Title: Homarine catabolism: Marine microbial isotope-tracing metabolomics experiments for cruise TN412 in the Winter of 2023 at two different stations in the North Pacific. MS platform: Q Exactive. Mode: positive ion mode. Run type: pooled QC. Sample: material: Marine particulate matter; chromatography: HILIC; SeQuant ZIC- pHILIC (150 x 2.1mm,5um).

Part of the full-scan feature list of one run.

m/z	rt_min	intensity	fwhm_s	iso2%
655.331	24.68	6.6e5	8	-
477.847	24.68	5.7e5	15	-
832.314	24.68	5.2e5	16	-
739.313	24.68	4.4e5	27	-
594.803	24.68	3.7e5	29	-
677.313	24.68	3.1e5	19	-
834.286	24.68	2.7e5	13	-
128.954	24.69	3.0e8	39	-
234.918	24.69	7.5e7	38	-
168.946	24.69	3.7e7	39	-
208.939	24.69	4.0e6	37	-
727.821	24.69	3.7e6	26	-
130.958	24.69	2.1e6	13	-
720.776	24.69	1.4e6	26	-
717.332	24.69	1.0e6	27	-
844.776	24.69	9.7e5	27	-
718.802	24.69	9.0e5	20	-
686.332	24.69	8.1e5	27	-
466.842	24.69	5.9e5	15	-
666.322	24.69	3.3e5	22	-
531.832	24.69	2.9e5	20	-
380.900	24.71	8.6e6	35	-
643.839	24.71	3.6e6	30	-
831.813	24.71	1.8e6	23	-
873.804	24.71	1.1e6	25	-
864.784	24.71	1.1e6	21	-
823.797	24.71	5.5e5	10	-
854.796	24.71	4.8e5	21	-
580.367	24.71	3.8e5	18	-
540.349	24.71	3.6e5	18	-
696.853	24.71	3.2e5	28	-
863.815	24.71	2.8e5	30	-
801.815	24.72	1.1e6	27	-
833.785	24.72	1.0e6	19	-
770.814	24.72	5.4e5	26	-
615.814	24.72	3.4e5	19	-
62.982	24.74	3.6e7	37	-
664.350	24.75	9.2e5	19	-
793.767	24.75	5.1e5	13	-
748.832	24.75	4.0e5	29	-
866.758	24.75	3.6e5	15	-
706.341	24.77	6.5e5	15	-
591.859	24.77	5.2e5	20	-
790.824	24.77	3.7e5	22	-
625.792	24.77	3.6e5	22	-
64.017	24.78	2.6e6	21	-
853.795	24.78	2.4e6	26	-
812.305	24.78	6.8e5	24	-
583.811	24.78	5.0e5	18	-
697.323	24.78	4.8e5	23	-
318.900	24.80	1.7e7	36	-
236.072	24.80	5.9e6	29	6
738.812	24.80	4.7e6	29	-
811.804	24.80	3.2e6	24	-
842.804	24.80	2.8e6	28	-
729.795	24.80	6.1e5	8	-
605.793	24.80	5.5e5	9	-
686.833	24.80	5.4e5	13	-
677.815	24.80	4.2e5	27	-
550.870	24.80	3.4e5	32	-
571.349	24.80	3.2e5	24	-
560.859	24.80	3.1e5	20	-
792.296	24.80	2.9e5	13	-
613.841	24.80	2.5e5	27	-
340.882	24.81	2.7e7	35	-
446.846	24.81	1.2e7	33	-
758.821	24.81	4.4e6	28	-
658.775	24.81	2.2e6	30	-
539.847	24.81	1.7e6	28	-
749.803	24.81	1.3e6	24	-
499.829	24.81	7.0e5	23	-
826.740	24.81	6.3e5	25	-
603.820	24.81	6.2e5	22	-
742.757	24.81	6.2e5	21	-
885.798	24.81	5.6e5	12	-
771.785	24.81	5.4e5	18	-
854.296	24.81	5.0e5	20	-
706.841	24.81	5.0e5	26	-
625.800	24.81	4.2e5	22	-
185.115	24.81	4.2e5	17	-
593.330	24.81	3.2e5	4	-
711.757	24.81	2.5e5	10	-
716.830	24.83	1.0e7	31	-
486.865	24.83	9.4e6	33	-
674.839	24.83	4.7e6	29	-
769.812	24.83	3.4e6	28	-
789.822	24.83	1.9e6	29	-
760.794	24.83	1.8e6	27	-
780.803	24.83	1.8e6	26	-
804.759	24.83	1.1e6	23	-
764.740	24.83	7.6e5	25	-
644.341	24.83	7.5e5	27	-
728.323	24.83	7.4e5	28	-
519.839	24.83	7.1e5	29	-
413.860	24.83	6.7e5	29	-
656.803	24.83	6.0e5	28	-
444.874	24.83	5.9e5	34	-
667.794	24.83	5.1e5	27	-
781.305	24.83	4.8e5	20	-
553.814	24.83	4.7e5	21	-
790.323	24.83	4.6e5	30	-
762.767	24.83	3.3e5	22	-
832.815	24.83	2.6e5	26	-
526.884	24.84	1.0e7	34	-
696.821	24.84	1.9e6	29	-
707.812	24.84	1.3e6	23	-
770.314	24.84	8.7e5	23	-
802.783	24.84	6.8e5	20	-
875.777	24.84	5.1e5	19	-
865.287	24.84	3.6e5	15	-
750.305	24.84	3.6e5	8	-
678.783	24.84	2.7e5	9	-
634.820	24.86	9.1e5	19	-
695.852	24.86	5.5e5	29	-
815.749	24.86	3.2e5	9	-
624.331	24.87	2.8e5	23	-
895.786	24.89	4.8e5	26	-
580.868	24.90	2.7e5	12	-
